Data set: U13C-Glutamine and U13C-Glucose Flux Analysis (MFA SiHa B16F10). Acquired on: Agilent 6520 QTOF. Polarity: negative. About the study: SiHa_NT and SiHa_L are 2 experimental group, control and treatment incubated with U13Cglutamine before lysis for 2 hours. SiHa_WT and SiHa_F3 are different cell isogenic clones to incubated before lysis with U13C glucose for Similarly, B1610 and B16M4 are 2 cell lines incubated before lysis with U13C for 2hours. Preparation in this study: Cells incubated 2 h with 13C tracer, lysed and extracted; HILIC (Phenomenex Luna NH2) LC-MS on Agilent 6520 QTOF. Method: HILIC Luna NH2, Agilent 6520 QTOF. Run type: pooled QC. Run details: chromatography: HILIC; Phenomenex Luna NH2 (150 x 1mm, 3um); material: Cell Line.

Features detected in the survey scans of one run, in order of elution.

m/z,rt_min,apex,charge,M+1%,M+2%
232.064,14.36,1.2e3,-,-,-
124.965,14.38,1.3e3,-,-,-
289.064,14.39,2.0e3,-,-,-
275.109,14.39,1.6e3,-,-,-
234.926,14.39,1.6e3,-,-,-
432.264,14.39,1.4e3,-,-,-
310.902,14.39,1.2e3,-,-,-
177.039,14.43,2.3e3,-,-,-
258.923,14.43,2.0e3,-,-,-
255.023,14.46,1.5e3,-,-,-
176.932,14.51,2.6e3,-,-,-
285.048,14.53,1.9e3,-,-,-
325.028,14.53,1.4e3,-,-,-
249.040,14.53,1.2e3,-,-,-
208.071,14.56,1.5e3,-,-,-
271.100,14.59,2.0e3,-,-,-
169.048,14.63,2.0e3,-,-,-
399.988,14.64,2.1e3,-,-,-
328.165,14.64,1.3e3,-,-,-
256.899,14.66,3.5e3,-,-,-
132.032,14.66,1.8e3,-,-,-
260.030,14.66,1.2e3,-,-,-
416.269,14.68,1.5e3,-,-,-
583.053,14.68,1.3e3,-,-,-
278.934,14.68,1.2e3,-,-,-
561.070,14.69,2.6e3,-,-,-
274.905,14.69,2.5e3,-,-,-
288.921,14.69,2.0e3,-,-,-
306.067,14.69,1.5e3,-,-,-
449.110,14.69,1.5e3,-,-,-
200.902,14.69,1.4e3,-,-,-
548.199,14.69,1.3e3,-,-,-
340.916,14.69,1.2e3,-,-,-
167.037,14.71,3.2e3,-,-,-
561.073,14.71,2.7e3,-,-,-
196.931,14.71,2.6e3,-,-,-
279.049,14.71,2.2e3,-,-,-
358.113,14.71,2.2e3,-,-,-
152.013,14.71,2.1e3,-,-,-
348.890,14.71,1.8e3,-,-,-
234.921,14.71,1.7e3,-,-,-
178.977,14.71,1.6e3,-,-,-
263.006,14.71,1.5e3,-,-,-
358.017,14.71,1.4e3,-,-,-
390.135,14.71,1.2e3,-,-,-
95.964,14.73,3.5e3,-,-,-
123.995,14.73,2.5e3,-,-,-
322.013,14.73,1.8e3,-,-,-
644.178,14.73,1.8e3,1,31,-
236.922,14.73,1.4e3,-,-,-
379.995,14.73,1.3e3,-,-,-
357.022,14.73,1.2e3,-,-,-
461.114,14.74,4.3e3,-,-,-
118.955,14.74,1.8e3,-,-,-
242.948,14.74,1.2e3,-,-,-
249.036,14.74,1.2e3,-,-,-
280.042,14.76,2.2e3,-,-,-
218.914,14.78,1.9e3,-,-,-
484.096,14.78,1.3e3,-,-,-
136.045,14.78,1.2e3,-,-,-
291.101,14.79,1.3e3,-,-,-
296.889,14.79,1.2e3,-,-,-
214.937,14.81,1.7e3,-,-,-
297.106,14.81,1.3e3,-,-,-
195.038,14.84,1.3e3,-,-,-
150.937,14.86,1.3e3,-,-,-
314.024,14.86,1.2e3,-,-,-
274.902,14.91,1.6e3,-,-,-
288.914,14.98,2.0e3,-,-,-
405.159,15.01,1.7e3,-,-,-
146.039,15.03,1.9e3,-,-,-
216.923,15.03,1.7e3,-,-,-
208.073,15.03,1.5e3,-,-,-
289.117,15.04,1.7e3,-,-,-
214.924,15.04,1.7e3,-,-,-
216.921,15.04,1.5e3,-,-,-
285.103,15.06,2.0e3,-,-,-
294.898,15.06,1.9e3,-,-,-
254.907,15.06,1.8e3,-,-,-
204.914,15.06,1.6e3,-,-,-
233.048,15.08,2.7e3,-,-,-
274.889,15.09,1.3e3,-,-,-
325.025,15.11,2.0e3,-,-,-
247.049,15.13,2.7e3,-,-,-
289.112,15.13,1.5e3,-,-,-
214.916,15.16,1.6e3,-,-,-
293.896,15.16,1.3e3,-,-,-
327.024,15.16,1.3e3,-,-,-
352.859,15.18,1.3e3,-,-,-
242.082,15.21,3.3e3,-,-,-
233.926,15.21,3.1e3,-,-,-
195.035,15.23,2.0e3,-,-,-
291.102,15.23,1.3e3,-,-,-
157.124,15.23,1.2e3,-,-,-
288.913,15.24,1.6e3,-,-,-
208.073,15.24,1.5e3,-,-,-
433.291,15.24,1.2e3,-,-,-
137.938,15.24,1.2e3,-,-,-
196.926,15.24,1.2e3,-,-,-
286.913,15.26,3.5e3,-,-,-
234.925,15.26,2.6e3,-,-,-
289.062,15.26,1.7e3,-,-,-
155.948,15.28,3.9e3,-,-,-
314.029,15.28,3.2e3,-,-,-
249.039,15.28,1.2e3,-,-,-
208.936,15.29,2.6e3,-,-,-
473.287,15.29,1.2e3,-,-,-
198.963,15.29,1.2e3,-,-,-
150.936,15.29,1.2e3,-,-,-
154.028,15.31,1.9e3,-,-,-
351.185,15.34,1.9e3,-,-,-
265.149,15.34,1.3e3,-,-,-
314.530,15.36,1.2e3,-,-,-
264.008,15.38,1.5e3,-,-,-
511.127,15.38,1.4e3,-,-,-
160.009,15.39,3.2e3,-,-,-
264.010,15.39,1.5e3,-,-,-
436.972,15.39,1.5e3,-,-,-
154.032,15.39,1.5e3,-,-,-
277.114,15.39,1.2e3,-,-,-
127.054,15.39,1.2e3,-,-,-
442.114,15.41,2.5e3,-,-,-
331.068,15.41,2.5e3,-,-,-
352.043,15.41,2.0e3,-,-,-
304.059,15.41,1.4e3,-,-,-
145.061,15.41,1.2e3,-,-,-
673.099,15.43,3.2e3,-,-,-
333.077,15.43,2.5e3,-,-,-
387.997,15.43,2.1e3,-,-,-
524.007,15.43,1.2e3,-,-,-
260.091,15.44,3.8e3,-,-,-
372.023,15.44,3.8e3,-,-,-
431.230,15.44,3.1e3,-,-,-
651.117,15.44,3.0e3,-,-,-
343.213,15.44,2.5e3,-,-,-
695.080,15.44,2.4e3,1,32,-
146.044,15.44,2.0e3,-,-,-
255.232,15.44,1.7e3,-,-,-
211.079,15.44,1.7e3,-,-,-
153.068,15.44,1.4e3,-,-,-
199.073,15.44,1.2e3,-,-,-
351.046,15.46,2.3e3,-,-,-
155.083,15.46,1.9e3,-,-,-
640.158,15.46,1.8e3,-,-,-
641.210,15.46,1.7e3,-,-,-
198.088,15.46,1.4e3,-,-,-
570.092,15.46,1.4e3,1,43,-
184.110,15.46,1.3e3,-,-,-
265.146,15.46,1.2e3,-,-,-
197.058,15.48,2.2e3,-,-,-
238.082,15.48,1.6e3,-,-,-
701.089,15.48,1.4e3,1,34,-
154.029,15.48,1.3e3,-,-,-
177.035,15.49,4.0e3,1,13,-
313.093,15.49,2.2e3,-,-,-
181.061,15.49,1.4e3,-,-,-
167.047,15.49,1.3e3,-,-,-
210.090,15.51,2.5e3,-,-,-
410.053,15.51,2.5e3,1,27,-
275.105,15.51,2.1e3,-,-,-
332.072,15.51,1.6e3,-,-,-
141.066,15.51,1.4e3,-,-,-
179.047,15.51,1.4e3,-,-,-
444.019,15.51,1.4e3,-,-,-
145.063,15.51,1.4e3,-,-,-
289.064,15.51,1.3e3,-,-,-
274.093,15.53,4.1e3,-,-,-
488.029,15.53,2.1e3,-,-,-
265.152,15.54,1.6e3,-,-,-
211.084,15.54,1.6e3,-,-,-
432.254,15.54,1.4e3,-,-,-
277.110,15.56,1.6e3,-,-,-
461.286,15.58,1.3e3,-,-,-
196.935,15.58,1.2e3,-,-,-
667.190,15.59,1.7e3,1,39,-
335.902,15.59,1.6e3,-,-,-
229.094,15.59,1.5e3,-,-,-
315.183,15.59,1.4e3,-,-,-
310.903,15.61,2.9e3,1,27,23
297.044,15.61,1.2e3,-,-,-
235.175,15.63,1.5e3,-,-,-
186.975,15.63,1.3e3,-,-,-
379.148,15.63,1.2e3,-,-,-
199.970,15.64,2.0e3,-,-,-
432.261,15.64,1.4e3,-,-,-
243.101,15.64,1.3e3,-,-,-
274.883,15.64,1.2e3,-,-,-
258.922,15.66,3.9e3,-,-,-
660.134,15.66,2.5e3,1,49,-
285.099,15.66,2.1e3,-,-,-
174.061,15.66,1.7e3,-,-,-
416.269,15.66,1.4e3,-,-,-
661.134,15.66,1.2e3,-,-,-
529.169,15.68,1.4e3,-,-,-
257.927,15.68,1.3e3,-,-,-
296.051,15.68,1.3e3,-,-,-
282.097,15.71,1.5e3,-,-,-
352.859,15.71,1.4e3,-,-,-
405.166,15.71,1.4e3,-,-,-
192.906,15.71,1.2e3,-,-,-
195.037,15.73,2.2e3,-,-,-
271.101,15.73,2.0e3,-,-,-
288.911,15.73,1.2e3,-,-,-
155.073,15.74,1.6e3,-,-,-
270.881,15.74,1.4e3,-,-,-
682.118,15.74,1.2e3,-,-,-
454.112,15.76,3.5e3,-,-,-
604.996,15.76,3.2e3,1,48,33
245.114,15.78,4.1e3,-,-,-
356.058,15.78,3.6e3,-,-,-
253.076,15.78,3.0e3,-,-,-
192.904,15.78,1.5e3,-,-,-
285.048,15.78,1.4e3,-,-,-
351.095,15.79,2.2e3,-,-,-
391.006,15.79,2.1e3,-,-,-
216.921,15.79,1.2e3,-,-,-
282.092,15.79,1.2e3,-,-,-
239.061,15.81,3.3e3,-,-,-
193.058,15.81,2.1e3,-,-,-
271.098,15.81,2.0e3,-,-,-
217.095,15.81,1.4e3,-,-,-
431.018,15.81,1.2e3,-,-,-
662.144,15.81,1.2e3,-,-,-
356.064,15.83,2.8e3,-,-,-
210.919,15.83,2.4e3,-,-,-
138.943,15.83,2.2e3,-,-,-
603.044,15.83,1.9e3,-,-,-
366.013,15.83,1.8e3,-,-,-
585.035,15.83,1.6e3,-,-,-
265.080,15.83,1.5e3,-,-,-
156.951,15.84,4.0e3,-,-,-
203.069,15.84,3.4e3,-,-,-
115.076,15.84,2.7e3,-,-,-
508.059,15.84,2.4e3,-,-,-
132.938,15.84,1.8e3,-,-,-
334.100,15.84,1.4e3,-,-,-
146.039,15.84,1.2e3,-,-,-
335.905,15.86,1.6e3,-,-,-
270.885,15.86,1.4e3,-,-,-
202.072,15.88,1.7e3,-,-,-
157.123,15.88,1.3e3,-,-,-
186.975,15.88,1.3e3,-,-,-
196.933,15.88,1.2e3,-,-,-
291.102,15.89,3.2e3,1,19,-
157.080,15.89,2.0e3,-,-,-
255.021,15.89,1.5e3,-,-,-
302.102,15.89,1.2e3,-,-,-
261.077,15.91,3.3e3,-,-,-
285.100,15.91,2.6e3,1,23,-
173.081,15.91,2.3e3,-,-,-
190.063,15.91,1.9e3,-,-,-
539.095,15.91,1.9e3,-,-,-
371.049,15.91,1.4e3,-,-,-
509.053,15.91,1.4e3,-,-,-
191.061,15.91,1.2e3,-,-,-
233.069,15.93,3.0e3,-,-,-
192.068,15.93,2.6e3,-,-,-
218.069,15.93,2.5e3,-,-,-
156.032,15.93,2.2e3,-,-,-
356.070,15.93,1.8e3,-,-,-
263.081,15.93,1.7e3,-,-,-
114.023,15.94,2.5e3,-,-,-
350.036,15.94,1.8e3,-,-,-
566.107,15.94,1.3e3,-,-,-
267.097,15.94,1.2e3,-,-,-
187.098,15.96,2.6e3,-,-,-
309.987,15.96,1.4e3,-,-,-
144.068,15.96,1.4e3,-,-,-
145.097,15.96,1.3e3,-,-,-
234.074,15.96,1.3e3,-,-,-
349.982,15.98,2.6e3,-,-,-
180.063,15.98,2.1e3,-,-,-
211.032,15.98,2.0e3,-,-,-
544.127,15.98,1.2e3,-,-,-
88.043,15.99,2.7e3,-,-,-
263.086,15.99,1.6e3,-,-,-
387.966,15.99,1.5e3,-,-,-
432.264,15.99,1.2e3,-,-,-
405.161,15.99,1.2e3,-,-,-
343.975,16.01,3.8e3,-,-,-
517.115,16.03,2.9e3,1,36,21
311.981,16.03,2.4e3,-,-,-
272.004,16.03,2.1e3,-,-,-
309.991,16.03,2.0e3,-,-,-
444.079,16.03,2.0e3,-,-,-
676.062,16.03,1.2e3,-,-,-
289.999,16.04,2.6e3,-,-,-
147.034,16.04,2.1e3,-,-,-
112.044,16.04,2.1e3,-,-,-
121.033,16.04,1.9e3,-,-,-
487.013,16.04,1.6e3,-,-,-
459.025,16.04,1.6e3,-,-,-
654.084,16.04,1.4e3,-,-,-
405.979,16.06,3.7e3,-,-,-
198.960,16.06,3.1e3,-,-,-
465.032,16.06,1.9e3,-,-,-
208.031,16.06,1.6e3,-,-,-
502.994,16.06,1.4e3,-,-,-
668.102,16.06,1.4e3,-,-,-
365.980,16.08,2.5e3,-,-,-
211.037,16.08,1.9e3,-,-,-
253.999,16.08,1.7e3,-,-,-
409.953,16.08,1.6e3,-,-,-
481.015,16.08,1.5e3,-,-,-
208.076,16.08,1.3e3,-,-,-
391.984,16.08,1.3e3,-,-,-
432.270,16.08,1.2e3,-,-,-
351.976,16.09,2.2e3,-,-,-
138.948,16.09,2.0e3,-,-,-
192.074,16.09,1.8e3,-,-,-
274.893,16.09,1.2e3,-,-,-
247.993,16.11,2.6e3,-,-,-
337.900,16.11,1.9e3,-,-,-
255.238,16.11,1.7e3,-,-,-
635.124,16.11,1.5e3,-,-,-
275.112,16.11,1.3e3,-,-,-
271.102,16.13,2.1e3,-,-,-
122.973,16.13,1.4e3,-,-,-
168.986,16.13,1.4e3,-,-,-
188.946,16.13,1.4e3,-,-,-
115.052,16.14,3.5e3,-,-,-
234.929,16.14,1.9e3,-,-,-
71.020,16.16,2.9e3,-,-,-
839.091,16.16,1.8e3,1,39,-
309.093,16.16,1.8e3,-,-,-
74.031,16.16,1.7e3,-,-,-
254.915,16.16,1.6e3,-,-,-
118.021,16.18,3.2e3,-,-,-
313.988,16.18,1.6e3,-,-,-
233.932,16.18,1.5e3,-,-,-
861.074,16.18,1.4e3,1,32,-
616.123,16.23,2.4e3,-,-,-
139.000,16.23,2.3e3,-,-,-
305.550,16.23,2.2e3,-,-,-
635.099,16.23,1.8e3,-,-,-
237.998,16.24,3.2e3,-,-,-
633.076,16.24,2.7e3,-,-,-
651.051,16.24,1.8e3,-,-,-
966.999,16.24,1.3e3,-,-,-
132.943,16.26,1.8e3,-,-,-
306.554,16.26,1.7e3,-,-,-
416.274,16.26,1.5e3,-,-,-
672.028,16.26,1.3e3,-,-,-
536.074,16.26,1.2e3,-,-,-
666.016,16.28,4.3e3,1,23,18
632.073,16.28,1.3e3,-,-,-
652.054,16.28,1.3e3,-,-,-
283.271,16.28,1.2e3,-,-,-
634.079,16.29,3.4e3,-,-,-
569.072,16.29,2.5e3,-,-,-
305.552,16.29,2.2e3,-,-,-
271.104,16.29,1.9e3,-,-,-
111.024,16.29,1.7e3,-,-,-
192.908,16.29,1.5e3,-,-,-
784.150,16.29,1.5e3,-,-,-
598.068,16.31,3.8e3,1,41,-
285.100,16.31,2.3e3,-,-,-
639.092,16.31,1.5e3,-,-,-
636.080,16.33,2.8e3,-,-,-
177.047,16.33,2.5e3,-,-,-
98.958,16.33,2.1e3,-,-,-
304.060,16.33,2.0e3,-,-,-
287.544,16.33,1.7e3,-,-,-
241.150,16.33,1.6e3,-,-,-
310.091,16.33,1.2e3,-,-,-
305.049,16.34,3.7e3,-,-,-
610.085,16.34,3.0e3,-,-,-
316.978,16.34,2.9e3,-,-,-
138.989,16.34,2.7e3,-,-,-
469.047,16.34,1.7e3,-,-,-
592.050,16.34,1.5e3,-,-,-
983.002,16.34,1.4e3,-,-,-
275.111,16.34,1.4e3,-,-,-
597.067,16.34,1.3e3,-,-,-
603.007,16.36,3.4e3,-,-,-
616.111,16.36,3.0e3,-,-,-
615.085,16.36,2.9e3,-,-,-
317.983,16.36,2.8e3,-,-,-
313.977,16.36,2.3e3,-,-,-
303.543,16.36,1.8e3,-,-,-
522.047,16.36,1.7e3,-,-,-
318.984,16.38,4.0e3,-,-,-
132.940,16.38,2.0e3,-,-,-
305.547,16.38,2.0e3,-,-,-
384.988,16.38,2.0e3,-,-,-
463.037,16.38,1.9e3,-,-,-
522.042,16.38,1.8e3,-,-,-
600.077,16.38,1.6e3,-,-,-
428.089,16.38,1.6e3,-,-,-
392.949,16.38,1.5e3,-,-,-
590.040,16.38,1.3e3,1,56,-
132.035,16.38,1.3e3,-,-,-
137.942,16.38,1.2e3,-,-,-
329.975,16.39,3.6e3,-,-,-
528.063,16.39,2.6e3,-,-,-
337.905,16.39,2.6e3,-,-,-
664.118,16.39,2.2e3,1,36,-
177.043,16.39,1.7e3,-,-,-
535.044,16.39,1.6e3,-,-,-
303.538,16.39,1.6e3,-,-,-
